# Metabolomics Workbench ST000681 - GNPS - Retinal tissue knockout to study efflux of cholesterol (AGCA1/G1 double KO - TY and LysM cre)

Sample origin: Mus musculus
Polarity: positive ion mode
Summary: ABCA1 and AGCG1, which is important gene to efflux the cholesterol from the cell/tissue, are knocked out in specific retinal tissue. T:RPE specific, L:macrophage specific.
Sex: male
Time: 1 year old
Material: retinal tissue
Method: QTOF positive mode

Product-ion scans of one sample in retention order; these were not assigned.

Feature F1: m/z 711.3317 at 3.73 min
301.1413 31
413.2659 100
523.2031 2
579.2584 4
635.3230 23
652.3535 3
691.4183 29
691.4781 3
711.3320 11

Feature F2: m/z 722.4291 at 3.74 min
88.1144 2
301.1422 26
413.2676 100
635.3260 24
635.3625 2
652.3571 4
652.4679 3
691.3325 3
691.3551 2
691.4156 32
691.4968 2
711.3300 24
711.3910 3
711.4172 3
711.4745 2
711.5175 4
711.5537 4
722.4346 26

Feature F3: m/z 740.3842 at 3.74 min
88.1131 3
301.1400 23
413.2668 100
579.2656 5
635.3054 10
635.3347 20
652.3965 7
655.3280 4
691.3273 3
691.3878 10
691.4221 24
691.4855 4
705.4713 5
705.5242 4
711.3369 30
711.4153 6
711.4610 5
711.5434 6
722.2469 3
722.4487 46
722.5079 14
722.5477 5

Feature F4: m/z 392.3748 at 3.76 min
57.0727 2
71.0877 4
113.1323 2
149.0235 100
150.0267 50
167.0341 16
168.0376 8
279.1599 4
280.1620 7
360.2899 4

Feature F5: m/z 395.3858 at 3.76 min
59.0632 3
149.0235 100
150.0270 51
167.0339 9
168.0386 5
279.1595 4
280.1625 9
392.2883 44
395.3841 5

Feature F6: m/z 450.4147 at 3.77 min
59.0632 100
60.0655 12
60.0830 6
149.0233 12
150.0274 5
151.0976 4
167.0349 3
279.1618 2
280.1638 4
347.3162 12
391.2823 3
392.2847 28
395.2447 3
395.2916 2
395.3430 3
395.3907 8
433.3871 6

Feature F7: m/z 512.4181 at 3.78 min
133.0652 3
133.0868 5
177.0899 17
327.2014 13
347.3159 16
383.2740 2
391.2826 3
392.2901 12
395.3051 3
395.3763 5
433.1535 2
433.3937 6
450.3440 100
450.4098 13
495.3985 4

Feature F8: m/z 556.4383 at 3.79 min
133.0848 8
177.0921 20
177.1107 7
223.0959 8
225.1136 5
251.0914 14
269.1043 10
327.1991 32
347.3178 13
371.2313 22
392.2900 9
433.3866 7
450.2779 5
450.3456 83
450.4028 13
495.3918 4
512.3437 42
512.4121 100
521.3792 5
539.3801 5
539.4101 10
556.4321 95

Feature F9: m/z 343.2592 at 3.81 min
59.0625 3
142.1225 2
151.1461 3
163.0752 11
212.2051 2
219.2072 3
238.2190 3
240.2300 3
252.2388 2
254.2486 3
263.2297 3
293.1827 3
293.1992 5
301.2885 17
302.1449 16
310.2293 4
310.3105 76
318.2854 3
319.2996 52
336.1296 9
336.2437 2
336.3275 100

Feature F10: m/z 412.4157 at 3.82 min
59.0558 6
175.1352 3
203.1263 3
233.1715 3
274.9741 5
292.9839 5
301.1426 3
302.1457 10
310.3118 19
319.2988 13
336.3304 22
340.3542 6
341.0934 31
341.3042 3
343.1889 4
343.2582 5
358.2107 5
358.3091 72
358.3687 100
367.2794 3
395.2631 16
395.3917 40

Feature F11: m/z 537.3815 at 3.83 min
129.0560 15
147.0656 16
239.2403 10
310.3150 14
319.3016 11
336.3283 22
341.0955 35
358.3103 74
358.3652 93
385.2940 56
395.2690 42
395.3904 83
403.3056 51
412.2969 45
412.3514 9
412.3869 19
464.2820 19
464.3336 22
464.3719 72
464.4185 14
519.3658 14
537.3803 100

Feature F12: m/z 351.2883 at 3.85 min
123.1225 2
127.0873 2
133.0951 2
149.0195 2
155.0776 2
195.0186 5
219.2041 3
233.2246 2
256.2569 3
257.2683 5
274.9673 2
292.9856 8
297.1618 2
307.2744 4
334.3050 3
339.1446 3
339.1836 12
339.2198 10
339.2561 5
339.2826 10
339.3391 44
351.2872 100

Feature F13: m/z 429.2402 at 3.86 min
59.0639 8
88.1168 2
334.3015 3
338.9618 1
339.2260 4
339.2636 2
339.2931 4
339.3423 9
343.0153 2
350.9974 2
351.1114 2
351.1844 4
351.2131 7
351.2420 2
351.2891 48
351.3383 11
362.3213 2
383.3251 2
394.3667 2
412.3387 3
412.3807 1
429.2415 100

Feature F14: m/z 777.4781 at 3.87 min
163.1125 7
179.1065 12
217.1601 7
219.1746 62
306.1094 2
311.2964 5
429.2405 12
436.1684 3
468.2095 5
470.2296 2
478.2313 2
478.3882 100
524.2755 22
592.2626 7
630.3148 7
648.3248 39
686.3860 4
704.3902 6
742.4380 5
777.4803 69

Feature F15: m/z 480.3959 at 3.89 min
88.1129 12
89.1178 6
167.9917 4
199.0712 3
299.1642 3
312.3264 100
381.3258 4
399.2528 15
399.3112 9
399.3387 4
480.3913 8

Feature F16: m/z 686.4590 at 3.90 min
149.0231 51
167.0335 14
167.9952 2
205.0852 11
261.1506 2
279.1591 43
299.1593 2
312.3275 45
391.2852 100
399.2519 6
399.3168 6
480.3992 12

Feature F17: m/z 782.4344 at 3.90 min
149.0228 29
167.0333 10
205.0862 9
279.1597 44
312.3262 20
391.2845 100
399.2519 2
399.3189 2
399.3482 3
480.3873 4
480.4065 4
686.4467 3
686.4705 4
686.5106 3
686.5823 3
782.4273 61

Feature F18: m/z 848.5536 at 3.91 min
149.0240 10
167.0337 4
279.1587 10
391.2839 100
782.4301 23
782.5815 3
798.4113 5
798.4943 3
798.5761 10
848.5508 46

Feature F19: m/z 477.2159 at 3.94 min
59.0622 9
147.0244 9
165.0308 30
183.0401 35
229.0020 90
311.2959 10
337.1840 11
337.2108 39
379.1026 21
385.3141 11
385.3339 13
402.3143 22
402.3340 20
402.3896 14
407.2285 9
407.2627 30
407.2933 36
407.3214 34
407.3763 14
417.1599 20
435.1699 100
477.2219 62

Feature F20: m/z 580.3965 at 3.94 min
119.0879 42
165.0293 25
183.0414 34
229.0025 67
301.1387 88
302.1443 96
337.2171 26
379.1063 14
385.3321 9
402.3251 13
407.1807 7
407.2603 9
407.2885 22
407.3243 19
417.1584 27
435.1694 100
477.2145 56
477.3029 16
477.3463 20
477.3776 41
563.3636 33
563.3939 7

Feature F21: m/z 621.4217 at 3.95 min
59.0617 10
183.0420 9
228.9987 16
301.1417 97
302.1473 100
385.3189 7
402.3137 7
407.2749 20
417.1557 17
435.1746 58
477.2176 44
477.3607 22
477.3899 11
563.3700 37
580.2967 32
580.3589 16
580.3990 23
580.4323 7
580.4916 12
580.5354 21
580.5863 10
621.4222 62

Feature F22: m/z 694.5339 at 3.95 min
229.0038 4
301.1414 18
302.1434 15
379.1097 3
407.2656 4
407.2917 4
417.1570 4
435.1693 9
477.2107 4
477.3558 6
563.3735 10
579.5330 100
580.3104 5
580.3816 5
580.4210 3
621.3333 3
621.3721 8
621.4034 11
621.4296 13
621.4650 6
677.5046 4
694.5386 24

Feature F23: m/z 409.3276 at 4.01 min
71.0878 3
149.0230 52
149.1355 5
150.0258 29
167.0357 7
168.0414 2
195.1221 3
219.2179 2
256.2589 2
280.1580 4
303.3008 8
321.3143 18
338.2105 4
338.3405 100
369.2231 5
369.2778 3
369.3329 11
369.3538 5
392.2842 24
409.3263 45

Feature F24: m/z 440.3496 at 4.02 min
174.1486 9
297.2789 15
303.2894 15
338.3381 3
409.3273 3
423.3263 3
430.2449 5
430.3892 100
440.3447 8

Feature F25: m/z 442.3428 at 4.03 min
59.0526 3
137.0227 2
155.0338 3
174.1484 3
175.1315 4
233.1752 3
297.2795 10
303.2896 46
327.2909 3
338.3399 3
375.3298 4
393.3367 3
405.3802 3
413.3623 2
423.3244 5
423.3804 4
425.3147 20
425.3643 2
430.2426 4
430.3889 100
440.2818 8
440.3358 23

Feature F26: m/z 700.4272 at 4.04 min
219.1739 100
242.1125 9
303.2914 15
375.3232 4
399.2389 3
425.3121 13
430.3877 42
440.2821 5
440.3265 5
440.3429 4
440.3794 3
440.4157 4
442.3300 10
442.3897 4
482.2460 3
580.5418 70
659.2875 3
665.4992 5
678.4485 39
695.3633 23
695.4712 81
700.4235 100

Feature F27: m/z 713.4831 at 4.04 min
219.1738 25
264.0893 3
303.2940 4
425.3025 4
430.3911 16
442.3388 7
482.2611 6
495.3976 3
528.2739 3
580.5370 25
622.3905 3
659.2762 5
665.4888 3
678.4520 18
695.3550 10
695.4697 25
695.5345 6
700.2520 3
700.4291 100
700.5267 16
700.5753 3
713.4741 11

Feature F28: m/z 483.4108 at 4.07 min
59.0633 6
256.2639 6
309.2256 5
326.3415 74
333.2954 2
350.2602 4
350.3414 100

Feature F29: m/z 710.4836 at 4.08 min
59.0629 7
256.2617 5
256.2781 2
326.3406 73
349.2480 3
350.1730 3
350.2881 4
350.3434 100
413.2671 3
448.4135 5
466.3775 5
483.1751 3
483.2495 7
483.2719 3
483.3217 13
483.3586 17
483.3968 17
483.4469 14
595.5328 2
693.3568 5
693.4069 4
710.4764 30

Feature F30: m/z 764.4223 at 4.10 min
179.1076 1
180.1105 1
219.1735 15
220.1773 16
221.1804 7
222.1852 1
328.0907 1
391.2852 1
393.3015 1
394.3025 1
546.2595 2
579.5278 3
579.5549 1
623.4886 1
691.3918 1
747.4488 2
747.4758 2
761.9901 1
764.4225 100
